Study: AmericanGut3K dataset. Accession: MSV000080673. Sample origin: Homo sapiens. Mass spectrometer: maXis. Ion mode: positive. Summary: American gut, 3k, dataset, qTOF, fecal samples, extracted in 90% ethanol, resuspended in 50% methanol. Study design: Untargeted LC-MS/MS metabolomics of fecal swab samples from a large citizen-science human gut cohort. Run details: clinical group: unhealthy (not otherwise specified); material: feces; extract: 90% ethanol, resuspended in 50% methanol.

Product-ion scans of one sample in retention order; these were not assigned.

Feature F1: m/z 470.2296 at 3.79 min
```text
mz=89.0639 relInt=41
mz=126.0923 relInt=35
mz=133.0864 relInt=46
mz=156.0788 relInt=35
mz=188.1020 relInt=48
mz=203.1429 relInt=46
mz=215.1283 relInt=118
mz=216.1325 relInt=36
mz=317.1470 relInt=47
mz=327.1353 relInt=40
mz=345.1450 relInt=1000
mz=346.1476 relInt=259
mz=468.3086 relInt=46
mz=470.2296 relInt=227
```

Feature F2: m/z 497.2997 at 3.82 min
```text
mz=87.0435 relInt=87
mz=89.0605 relInt=342
mz=102.0667 relInt=91
mz=124.0788 relInt=90
mz=133.0870 relInt=245
mz=177.1127 relInt=156
mz=215.1288 relInt=1000
mz=216.1335 relInt=131
mz=243.1593 relInt=84
mz=259.1525 relInt=243
mz=303.1811 relInt=106
mz=398.3415 relInt=175
mz=416.3531 relInt=182
mz=479.2840 relInt=164
```

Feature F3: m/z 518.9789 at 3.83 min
```text
mz=87.0428 relInt=157
mz=89.0602 relInt=1000
mz=102.0679 relInt=127
mz=133.0851 relInt=780
mz=144.0756 relInt=122
mz=146.0938 relInt=202
mz=175.0962 relInt=117
mz=177.1113 relInt=602
mz=199.1262 relInt=293
mz=210.1101 relInt=131
mz=232.1296 relInt=112
mz=243.1534 relInt=118
mz=265.1649 relInt=148
mz=272.1541 relInt=114
```

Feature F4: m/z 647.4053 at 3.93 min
```text
mz=89.0601 relInt=89
mz=125.0968 relInt=37
mz=133.0865 relInt=80
mz=197.1158 relInt=64
mz=215.1289 relInt=1000
mz=216.1311 relInt=88
mz=259.1556 relInt=134
mz=303.1824 relInt=135
mz=347.2063 relInt=50
mz=611.3669 relInt=84
mz=612.3682 relInt=42
mz=629.3752 relInt=85
mz=630.3795 relInt=41
mz=647.4087 relInt=192
```

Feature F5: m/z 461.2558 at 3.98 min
```text
mz=114.0734 relInt=82
mz=147.0776 relInt=84
mz=171.1196 relInt=67
mz=177.1128 relInt=72
mz=180.1035 relInt=66
mz=199.1012 relInt=69
mz=210.1172 relInt=67
mz=355.2275 relInt=78
mz=365.2122 relInt=71
mz=397.2244 relInt=69
mz=423.2370 relInt=67
mz=425.2383 relInt=76
mz=459.2567 relInt=1000
mz=461.2623 relInt=177
```

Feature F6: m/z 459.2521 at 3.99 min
```text
mz=80.0537 relInt=82
mz=89.0586 relInt=90
mz=177.0876 relInt=63
mz=197.1297 relInt=95
mz=215.0991 relInt=75
mz=221.1397 relInt=129
mz=352.2256 relInt=77
mz=361.2295 relInt=66
mz=363.1979 relInt=76
mz=425.2264 relInt=133
mz=440.2489 relInt=95
mz=440.2997 relInt=69
mz=457.2755 relInt=73
mz=459.2556 relInt=1000
```

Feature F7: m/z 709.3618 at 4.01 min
```text
mz=134.1055 relInt=76
mz=206.0785 relInt=82
mz=215.1221 relInt=137
mz=225.1822 relInt=108
mz=258.1916 relInt=76
mz=259.8422 relInt=88
mz=347.1640 relInt=124
mz=352.2225 relInt=92
mz=465.4895 relInt=84
mz=540.1810 relInt=88
mz=651.3689 relInt=80
mz=706.4221 relInt=147
mz=707.3242 relInt=92
mz=709.3671 relInt=1000
```

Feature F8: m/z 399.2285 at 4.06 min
```text
mz=107.0491 relInt=164
mz=120.0818 relInt=46
mz=126.0945 relInt=58
mz=150.0927 relInt=122
mz=168.1032 relInt=616
mz=169.1074 relInt=63
mz=233.1639 relInt=77
mz=274.1442 relInt=280
mz=275.1769 relInt=108
mz=293.1859 relInt=1000
mz=294.1847 relInt=101
mz=397.2390 relInt=47
mz=397.7062 relInt=46
mz=399.2304 relInt=732
```

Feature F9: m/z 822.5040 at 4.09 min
```text
mz=89.0614 relInt=84
mz=125.0969 relInt=91
mz=197.1190 relInt=74
mz=215.1268 relInt=1000
mz=216.1310 relInt=108
mz=303.1787 relInt=245
mz=347.2048 relInt=126
mz=427.2656 relInt=93
mz=443.2376 relInt=123
mz=653.3202 relInt=80
mz=724.4721 relInt=93
mz=757.8692 relInt=82
mz=818.4796 relInt=100
mz=822.5003 relInt=522
```

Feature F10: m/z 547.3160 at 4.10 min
```text
mz=133.0854 relInt=77
mz=177.1147 relInt=49
mz=199.1350 relInt=94
mz=213.1419 relInt=35
mz=225.1383 relInt=47
mz=271.1375 relInt=42
mz=272.1556 relInt=37
mz=297.1634 relInt=77
mz=298.1670 relInt=76
mz=421.2314 relInt=33
mz=422.2381 relInt=49
mz=423.2469 relInt=37
mz=545.3063 relInt=149
mz=547.3133 relInt=1000
```

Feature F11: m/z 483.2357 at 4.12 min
```text
mz=97.0676 relInt=37
mz=155.0952 relInt=70
mz=157.1024 relInt=46
mz=198.0910 relInt=43
mz=235.0162 relInt=37
mz=334.2043 relInt=47
mz=439.8237 relInt=43
mz=463.7469 relInt=58
mz=467.2345 relInt=128
mz=467.3136 relInt=37
mz=480.2677 relInt=113
mz=480.3326 relInt=50
mz=481.2572 relInt=70
mz=483.2344 relInt=1000
```

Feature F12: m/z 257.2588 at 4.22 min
```text
mz=86.0955 relInt=406
mz=127.0344 relInt=35
mz=130.9958 relInt=36
mz=149.0140 relInt=71
mz=153.0031 relInt=50
mz=173.0105 relInt=43
mz=184.1734 relInt=38
mz=184.9910 relInt=38
mz=196.0999 relInt=38
mz=197.1901 relInt=41
mz=239.1408 relInt=38
mz=240.2344 relInt=169
mz=248.1368 relInt=59
mz=257.2564 relInt=1000
```

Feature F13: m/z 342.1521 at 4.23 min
```text
mz=131.0027 relInt=214
mz=149.0133 relInt=284
mz=167.0232 relInt=112
mz=168.0968 relInt=107
mz=209.0972 relInt=112
mz=217.0962 relInt=140
mz=236.1277 relInt=130
mz=259.0829 relInt=209
mz=265.1285 relInt=123
mz=278.1125 relInt=326
mz=287.1210 relInt=542
mz=288.1262 relInt=195
mz=296.1286 relInt=1000
mz=342.1523 relInt=181
```

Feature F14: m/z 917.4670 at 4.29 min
```text
mz=81.0346 relInt=126
mz=186.1383 relInt=44
mz=215.1066 relInt=65
mz=241.1220 relInt=50
mz=348.1938 relInt=60
mz=353.2103 relInt=117
mz=381.2019 relInt=119
mz=423.2177 relInt=63
mz=441.2256 relInt=1000
mz=442.2358 relInt=237
mz=443.2410 relInt=44
mz=459.2371 relInt=334
mz=459.3060 relInt=70
mz=460.2381 relInt=66
```

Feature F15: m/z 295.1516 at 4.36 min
```text
mz=81.0329 relInt=99
mz=131.0047 relInt=75
mz=135.1184 relInt=115
mz=167.0491 relInt=89
mz=184.0750 relInt=77
mz=194.1186 relInt=73
mz=207.1705 relInt=66
mz=211.1295 relInt=66
mz=235.1182 relInt=92
mz=235.1323 relInt=124
mz=243.1371 relInt=136
mz=273.0311 relInt=87
mz=277.2203 relInt=124
mz=295.1509 relInt=1000
```

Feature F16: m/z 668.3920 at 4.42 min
```text
mz=89.0610 relInt=171
mz=237.0199 relInt=46
mz=243.1586 relInt=49
mz=276.1673 relInt=56
mz=293.1818 relInt=53
mz=461.1541 relInt=46
mz=500.2375 relInt=53
mz=559.1525 relInt=48
mz=566.1318 relInt=48
mz=652.3937 relInt=53
mz=665.3698 relInt=86
mz=665.4431 relInt=73
mz=666.4730 relInt=84
mz=668.3940 relInt=1000
```

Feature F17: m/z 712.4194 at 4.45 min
```text
mz=131.0702 relInt=103
mz=177.1130 relInt=103
mz=187.1082 relInt=86
mz=221.0934 relInt=72
mz=222.1140 relInt=89
mz=369.1928 relInt=89
mz=380.2223 relInt=88
mz=483.0752 relInt=74
mz=583.3352 relInt=86
mz=595.3409 relInt=86
mz=622.2430 relInt=76
mz=666.3818 relInt=80
mz=709.4723 relInt=91
mz=712.4177 relInt=1000
```

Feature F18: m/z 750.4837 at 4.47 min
```text
mz=89.0604 relInt=73
mz=133.0880 relInt=148
mz=143.1060 relInt=668
mz=144.1138 relInt=77
mz=177.1139 relInt=90
mz=245.9427 relInt=78
mz=303.1692 relInt=83
mz=472.8033 relInt=68
mz=671.2014 relInt=80
mz=705.6759 relInt=88
mz=733.4603 relInt=137
mz=734.4636 relInt=130
mz=748.9324 relInt=88
mz=750.4796 relInt=1000
```

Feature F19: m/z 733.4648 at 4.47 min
```text
mz=111.8681 relInt=97
mz=133.0896 relInt=270
mz=143.1077 relInt=1000
mz=147.1069 relInt=85
mz=180.1046 relInt=213
mz=220.0938 relInt=147
mz=299.1804 relInt=93
mz=454.2868 relInt=93
mz=554.3445 relInt=85
mz=599.3002 relInt=88
mz=641.2695 relInt=85
mz=644.0109 relInt=627
mz=651.5850 relInt=127
mz=673.2796 relInt=90
```

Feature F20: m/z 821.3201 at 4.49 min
```text
mz=109.0701 relInt=83
mz=136.9214 relInt=87
mz=180.0957 relInt=80
mz=255.1729 relInt=89
mz=283.1265 relInt=80
mz=347.1695 relInt=87
mz=430.1262 relInt=156
mz=571.5148 relInt=91
mz=810.4056 relInt=91
mz=817.3807 relInt=121
mz=818.3649 relInt=94
mz=818.4423 relInt=118
mz=819.4051 relInt=125
mz=821.3170 relInt=1000
```

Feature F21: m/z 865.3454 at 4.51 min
```text
mz=139.1125 relInt=111
mz=193.0540 relInt=126
mz=354.1037 relInt=111
mz=406.3614 relInt=114
mz=429.1102 relInt=126
mz=443.2235 relInt=222
mz=527.2802 relInt=120
mz=541.3616 relInt=123
mz=565.1736 relInt=108
mz=595.3562 relInt=162
mz=596.3478 relInt=162
mz=795.8047 relInt=114
mz=862.4120 relInt=186
mz=865.3363 relInt=1000
```

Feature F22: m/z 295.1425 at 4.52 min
```text
mz=105.0672 relInt=84
mz=123.1176 relInt=79
mz=159.1199 relInt=93
mz=191.9270 relInt=81
mz=220.0014 relInt=104
mz=222.1172 relInt=115
mz=235.1267 relInt=317
mz=239.1189 relInt=79
mz=242.1184 relInt=79
mz=251.1319 relInt=112
mz=277.1389 relInt=96
mz=277.2149 relInt=84
mz=280.1282 relInt=118
mz=295.1462 relInt=1000
```

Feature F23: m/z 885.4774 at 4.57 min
```text
mz=180.1077 relInt=90
mz=269.1226 relInt=82
mz=379.2225 relInt=92
mz=379.2550 relInt=77
mz=407.2270 relInt=200
mz=443.1799 relInt=89
mz=443.2432 relInt=1000
mz=443.3085 relInt=96
mz=444.2346 relInt=772
mz=445.2314 relInt=106
mz=464.1542 relInt=90
mz=593.3329 relInt=89
mz=883.4829 relInt=120
mz=885.4789 relInt=78
```

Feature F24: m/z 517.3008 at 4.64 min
```text
mz=99.0819 relInt=120
mz=123.0136 relInt=108
mz=133.0859 relInt=149
mz=153.0698 relInt=152
mz=155.1060 relInt=158
mz=221.1549 relInt=130
mz=281.1811 relInt=111
mz=319.0477 relInt=152
mz=345.1120 relInt=111
mz=443.1307 relInt=117
mz=514.3506 relInt=190
mz=515.2886 relInt=288
mz=515.3293 relInt=256
mz=517.3030 relInt=1000
```

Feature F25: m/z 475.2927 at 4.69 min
```text
mz=89.0580 relInt=122
mz=99.0441 relInt=85
mz=99.0832 relInt=94
mz=131.0869 relInt=156
mz=181.0573 relInt=100
mz=201.1661 relInt=109
mz=277.2122 relInt=116
mz=287.2006 relInt=122
mz=391.2628 relInt=94
mz=429.2799 relInt=185
mz=437.2407 relInt=87
mz=472.3113 relInt=91
mz=473.2824 relInt=178
mz=475.2881 relInt=1000
```

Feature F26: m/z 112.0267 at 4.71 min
```text
mz=84.0154 relInt=112
mz=90.0162 relInt=146
mz=93.0201 relInt=1000
mz=94.0186 relInt=47
mz=99.0196 relInt=484
mz=102.0089 relInt=52
mz=102.0221 relInt=74
mz=106.0296 relInt=90
mz=112.0295 relInt=855
```

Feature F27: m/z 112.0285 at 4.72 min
```text
mz=75.0101 relInt=76
mz=84.0158 relInt=252
mz=86.0604 relInt=34
mz=88.0224 relInt=28
mz=90.0159 relInt=60
mz=93.0209 relInt=919
mz=93.9272 relInt=37
mz=98.9514 relInt=28
mz=99.0201 relInt=522
mz=102.0261 relInt=34
mz=103.0255 relInt=38
mz=103.0974 relInt=33
mz=112.0284 relInt=1000
```

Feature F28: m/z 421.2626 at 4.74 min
```text
mz=82.0649 relInt=512
mz=149.0138 relInt=842
mz=167.0216 relInt=1000
mz=183.1157 relInt=427
mz=218.7918 relInt=476
mz=232.1490 relInt=415
mz=251.1003 relInt=415
mz=255.1608 relInt=500
mz=263.1573 relInt=415
mz=284.1449 relInt=464
mz=369.3191 relInt=573
mz=377.0028 relInt=854
mz=386.0250 relInt=878
mz=419.2976 relInt=524
```

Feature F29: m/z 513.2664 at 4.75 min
```text
mz=152.0695 relInt=67
mz=165.0940 relInt=69
mz=166.0906 relInt=82
mz=217.1195 relInt=63
mz=239.7971 relInt=61
mz=254.1529 relInt=61
mz=265.1811 relInt=63
mz=313.1742 relInt=84
mz=379.2529 relInt=60
mz=453.2435 relInt=67
mz=457.2986 relInt=78
mz=511.2575 relInt=90
mz=511.3086 relInt=105
mz=513.2664 relInt=1000
```

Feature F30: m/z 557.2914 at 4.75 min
```text
mz=101.0926 relInt=465
mz=115.0417 relInt=477
mz=117.0911 relInt=860
mz=131.0692 relInt=605
mz=133.0897 relInt=651
mz=177.1101 relInt=477
mz=209.1298 relInt=488
mz=247.1678 relInt=419
mz=293.1815 relInt=535
mz=296.1587 relInt=453
mz=541.3943 relInt=477
mz=554.2764 relInt=477
mz=555.2535 relInt=639
mz=555.3107 relInt=1000
```

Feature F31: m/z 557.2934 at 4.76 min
```text
mz=99.0785 relInt=112
mz=131.0693 relInt=110
mz=135.1152 relInt=95
mz=142.0344 relInt=179
mz=211.1268 relInt=129
mz=241.1829 relInt=122
mz=375.1801 relInt=112
mz=469.1956 relInt=117
mz=481.2437 relInt=95
mz=503.3272 relInt=119
mz=519.3182 relInt=141
mz=555.2524 relInt=162
mz=555.3182 relInt=115
mz=557.2926 relInt=1000
```

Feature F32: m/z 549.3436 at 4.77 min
```text
mz=180.1028 relInt=1000
mz=215.1337 relInt=150
mz=257.1660 relInt=351
mz=301.1801 relInt=100
mz=305.1382 relInt=147
mz=305.1833 relInt=302
mz=417.3495 relInt=93
mz=422.2450 relInt=257
mz=499.3090 relInt=122
mz=533.3776 relInt=98
mz=546.3088 relInt=115
mz=547.2714 relInt=98
mz=547.3375 relInt=967
mz=549.3411 relInt=250
```

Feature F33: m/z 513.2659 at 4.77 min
```text
mz=171.1186 relInt=169
mz=175.1472 relInt=134
mz=180.0817 relInt=96
mz=189.0724 relInt=99
mz=210.1460 relInt=92
mz=314.1831 relInt=101
mz=426.7538 relInt=120
mz=459.3179 relInt=99
mz=461.2303 relInt=94
mz=461.3115 relInt=127
mz=477.3336 relInt=96
mz=511.3037 relInt=169
mz=511.3493 relInt=113
mz=513.2658 relInt=1000
```

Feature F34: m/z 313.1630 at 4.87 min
```text
mz=84.0792 relInt=82
mz=109.1040 relInt=96
mz=151.1123 relInt=88
mz=184.9892 relInt=88
mz=195.1385 relInt=93
mz=197.0947 relInt=93
mz=209.1176 relInt=127
mz=253.7160 relInt=90
mz=255.1223 relInt=260
mz=267.1178 relInt=88
mz=293.1782 relInt=99
mz=311.1827 relInt=192
mz=311.2197 relInt=144
mz=313.1617 relInt=1000
```

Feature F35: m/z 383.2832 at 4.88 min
```text
mz=171.1380 relInt=1000
mz=172.1411 relInt=116
mz=365.2523 relInt=92
```

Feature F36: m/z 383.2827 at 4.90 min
```text
mz=171.1380 relInt=1000
mz=172.1418 relInt=162
mz=365.2560 relInt=88
```

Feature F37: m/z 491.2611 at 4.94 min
```text
mz=149.0949 relInt=68
mz=159.1075 relInt=30
mz=201.1324 relInt=28
mz=215.1743 relInt=38
mz=220.1383 relInt=29
mz=227.1097 relInt=29
mz=375.0803 relInt=28
mz=439.2783 relInt=28
mz=454.3990 relInt=34
mz=477.9865 relInt=29
mz=488.3526 relInt=35
mz=489.2704 relInt=544
mz=489.3217 relInt=53
mz=491.2645 relInt=1000
```

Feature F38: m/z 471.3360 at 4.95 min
```text
mz=89.0600 relInt=36
mz=133.0857 relInt=35
mz=171.1380 relInt=1000
mz=172.1418 relInt=103
mz=453.3057 relInt=158
mz=454.3085 relInt=46
mz=471.3376 relInt=34
```

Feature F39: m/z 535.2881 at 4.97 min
```text
mz=99.0791 relInt=33
mz=111.0951 relInt=25
mz=171.1384 relInt=167
mz=189.1188 relInt=25
mz=233.1537 relInt=26
mz=261.1282 relInt=52
mz=300.9568 relInt=25
mz=343.2253 relInt=28
mz=420.0938 relInt=30
mz=459.1788 relInt=27
mz=463.1703 relInt=32
mz=517.2948 relInt=26
mz=533.2944 relInt=803
mz=535.2896 relInt=1000
```

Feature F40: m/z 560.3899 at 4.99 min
```text
mz=89.0600 relInt=46
mz=133.0866 relInt=53
mz=171.1382 relInt=1000
mz=172.1413 relInt=115
mz=541.3585 relInt=185
mz=542.3635 relInt=46
mz=558.3846 relInt=384
```

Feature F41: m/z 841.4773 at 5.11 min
```text
mz=133.0815 relInt=114
mz=171.1341 relInt=86
mz=199.1328 relInt=106
mz=253.0898 relInt=116
mz=413.2712 relInt=175
mz=414.2668 relInt=96
mz=447.2710 relInt=98
mz=449.2843 relInt=134
mz=517.3159 relInt=118
mz=539.0925 relInt=92
mz=837.5321 relInt=167
mz=838.4927 relInt=92
mz=839.5011 relInt=161
mz=841.4742 relInt=1000
```

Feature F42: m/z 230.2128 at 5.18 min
```text
mz=86.0611 relInt=40
mz=97.0984 relInt=63
mz=99.0792 relInt=67
mz=109.1029 relInt=47
mz=110.1070 relInt=45
mz=200.0985 relInt=32
mz=202.2187 relInt=387
mz=203.1890 relInt=76
mz=203.2179 relInt=139
mz=212.2039 relInt=169
mz=212.2334 relInt=36
mz=213.1178 relInt=41
mz=230.2124 relInt=1000
```

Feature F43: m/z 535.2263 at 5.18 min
```text
mz=118.0840 relInt=224
mz=119.0862 relInt=95
mz=387.1448 relInt=57
mz=405.1654 relInt=180
mz=415.1827 relInt=62
mz=423.1786 relInt=102
mz=443.1848 relInt=128
mz=461.1883 relInt=1000
mz=462.1940 relInt=172
mz=463.1896 relInt=68
mz=479.1993 relInt=213
mz=532.3267 relInt=54
mz=533.3058 relInt=118
mz=535.2231 relInt=60
```

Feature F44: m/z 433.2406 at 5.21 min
```text
mz=107.0861 relInt=96
mz=108.0891 relInt=46
mz=119.0867 relInt=1000
mz=120.0886 relInt=95
mz=133.0630 relInt=58
mz=135.0807 relInt=407
mz=136.0837 relInt=96
mz=147.0648 relInt=94
mz=177.1033 relInt=53
mz=281.1387 relInt=203
mz=289.2133 relInt=51
mz=415.2110 relInt=360
mz=416.2076 relInt=74
mz=417.2150 relInt=43
```

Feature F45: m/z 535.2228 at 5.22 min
```text
mz=258.9973 relInt=146
mz=369.1422 relInt=135
mz=387.1553 relInt=112
mz=405.1625 relInt=517
mz=406.1651 relInt=85
mz=423.1779 relInt=176
mz=424.1759 relInt=93
mz=443.1780 relInt=127
mz=461.1859 relInt=1000
mz=462.1894 relInt=343
mz=479.2034 relInt=215
mz=519.3200 relInt=99
mz=533.3168 relInt=198
mz=533.3536 relInt=91
```

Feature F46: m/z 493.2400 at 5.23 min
```text
mz=149.1297 relInt=698
mz=160.1172 relInt=778
mz=173.1305 relInt=1000
mz=175.1544 relInt=857
mz=235.1691 relInt=809
mz=271.1339 relInt=698
mz=275.1028 relInt=682
mz=313.1863 relInt=714
mz=325.2115 relInt=809
mz=415.3179 relInt=635
mz=433.2132 relInt=905
mz=449.1356 relInt=682
mz=477.3236 relInt=762
mz=491.3367 relInt=889
```

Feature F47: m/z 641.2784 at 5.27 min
```text
mz=143.0865 relInt=62
mz=157.0990 relInt=89
mz=199.1470 relInt=167
mz=200.1545 relInt=127
mz=401.1879 relInt=91
mz=461.2104 relInt=75
mz=519.2566 relInt=77
mz=521.2336 relInt=102
mz=579.2796 relInt=106
mz=581.2639 relInt=279
mz=582.2592 relInt=120
mz=639.3009 relInt=335
mz=639.3678 relInt=91
mz=641.2819 relInt=1000
```

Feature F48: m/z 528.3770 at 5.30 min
```text
mz=103.0458 relInt=124
mz=177.1626 relInt=115
mz=185.1517 relInt=1000
mz=186.1620 relInt=342
mz=215.1276 relInt=127
mz=237.1532 relInt=161
mz=361.1882 relInt=130
mz=465.1767 relInt=143
mz=507.3569 relInt=134
mz=508.3626 relInt=118
mz=511.3454 relInt=189
mz=512.3437 relInt=152
mz=525.3271 relInt=193
mz=528.3743 relInt=351
```

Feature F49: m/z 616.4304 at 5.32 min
```text
mz=133.0851 relInt=292
mz=185.1520 relInt=890
mz=243.9405 relInt=402
mz=245.9383 relInt=982
mz=247.9332 relInt=246
mz=267.9413 relInt=256
mz=274.9353 relInt=253
mz=289.9453 relInt=324
mz=331.9511 relInt=327
mz=351.9571 relInt=356
mz=540.0016 relInt=320
mz=558.0149 relInt=349
mz=613.3607 relInt=263
mz=616.4232 relInt=1000
```

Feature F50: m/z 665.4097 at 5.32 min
```text
mz=109.0697 relInt=65
mz=133.0848 relInt=99
mz=226.1407 relInt=64
mz=254.1441 relInt=72
mz=275.0330 relInt=75
mz=298.0380 relInt=80
mz=305.2132 relInt=83
mz=357.1480 relInt=178
mz=662.2339 relInt=67
mz=662.3109 relInt=119
mz=662.4072 relInt=170
mz=663.3806 relInt=126
mz=663.4418 relInt=253
mz=665.4064 relInt=1000
```

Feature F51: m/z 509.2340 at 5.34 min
```text
mz=89.0593 relInt=91
mz=119.0810 relInt=89
mz=133.0842 relInt=101
mz=161.1310 relInt=131
mz=173.1344 relInt=134
mz=221.1481 relInt=94
mz=329.1727 relInt=122
mz=377.2236 relInt=119
mz=386.2195 relInt=94
mz=437.1268 relInt=101
mz=449.2097 relInt=145
mz=472.3360 relInt=136
mz=507.3810 relInt=197
mz=509.2386 relInt=1000
```

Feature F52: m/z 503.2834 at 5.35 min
```text
mz=133.0953 relInt=120
mz=147.0789 relInt=146
mz=270.1069 relInt=128
mz=283.1988 relInt=125
mz=387.2654 relInt=102
mz=440.1488 relInt=112
mz=447.1630 relInt=115
mz=459.1535 relInt=203
mz=460.1562 relInt=143
mz=478.1535 relInt=120
mz=485.3200 relInt=107
mz=486.3360 relInt=109
mz=501.3057 relInt=588
mz=503.2802 relInt=1000
```

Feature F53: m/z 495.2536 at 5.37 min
```text
mz=107.0862 relInt=144
mz=175.1471 relInt=240
mz=176.1495 relInt=139
mz=215.1750 relInt=167
mz=229.1621 relInt=181
mz=235.1725 relInt=198
mz=343.2158 relInt=146
mz=376.2215 relInt=151
mz=377.1938 relInt=200
mz=377.2187 relInt=144
mz=435.2345 relInt=179
mz=437.2143 relInt=165
mz=493.3167 relInt=308
mz=495.2577 relInt=1000
```

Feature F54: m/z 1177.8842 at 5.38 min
```text
mz=339.2676 relInt=56
mz=357.2786 relInt=1000
mz=358.2823 relInt=252
mz=359.2853 relInt=37
mz=375.2889 relInt=139
mz=376.2920 relInt=38
mz=785.5922 relInt=464
mz=786.5960 relInt=219
mz=787.6000 relInt=57
```

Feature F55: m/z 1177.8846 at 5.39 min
```text
mz=339.2682 relInt=59
mz=357.2789 relInt=1000
mz=358.2828 relInt=251
mz=359.2867 relInt=36
mz=375.2894 relInt=137
mz=376.2922 relInt=35
mz=785.5936 relInt=323
mz=786.5961 relInt=169
mz=787.5997 relInt=46
```

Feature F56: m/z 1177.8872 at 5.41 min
```text
mz=339.2686 relInt=63
mz=357.2789 relInt=1000
mz=358.2820 relInt=244
mz=375.2886 relInt=183
mz=376.2990 relInt=68
mz=785.5945 relInt=376
mz=786.5970 relInt=295
mz=787.5980 relInt=69
```

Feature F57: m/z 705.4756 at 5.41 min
```text
mz=135.1178 relInt=51
mz=149.1322 relInt=40
mz=163.1494 relInt=38
mz=247.1675 relInt=41
mz=275.1959 relInt=48
mz=337.2516 relInt=39
mz=339.2686 relInt=60
mz=340.2740 relInt=46
mz=355.2626 relInt=105
mz=357.2801 relInt=1000
mz=358.2859 relInt=282
mz=373.2740 relInt=103
mz=374.2820 relInt=56
mz=375.2901 relInt=83
```

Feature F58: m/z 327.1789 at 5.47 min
```text
mz=81.0702 relInt=50
mz=87.0384 relInt=59
mz=146.1084 relInt=59
mz=149.1358 relInt=67
mz=153.1266 relInt=70
mz=154.9414 relInt=51
mz=188.1217 relInt=57
mz=199.0355 relInt=57
mz=212.0060 relInt=51
mz=213.1621 relInt=57
mz=307.2489 relInt=55
mz=316.8180 relInt=65
mz=325.2075 relInt=51
mz=327.1792 relInt=1000
```

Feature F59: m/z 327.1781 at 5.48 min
```text
mz=77.0033 relInt=78
mz=98.0579 relInt=90
mz=131.0495 relInt=78
mz=135.1227 relInt=95
mz=171.0079 relInt=113
mz=173.0985 relInt=80
mz=199.1150 relInt=83
mz=207.1749 relInt=123
mz=208.1792 relInt=78
mz=209.1555 relInt=78
mz=219.0805 relInt=78
mz=243.1787 relInt=83
mz=311.1967 relInt=93
mz=327.1787 relInt=1000
```

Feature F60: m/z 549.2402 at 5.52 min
```text
mz=145.1055 relInt=108
mz=351.2159 relInt=125
mz=383.1559 relInt=114
mz=401.1682 relInt=269
mz=419.1760 relInt=210
mz=437.1784 relInt=169
mz=457.1938 relInt=540
mz=458.1965 relInt=116
mz=475.2046 relInt=1000
mz=493.2113 relInt=273
mz=494.2228 relInt=146
mz=540.3126 relInt=148
mz=547.3597 relInt=445
mz=549.2357 relInt=119
```
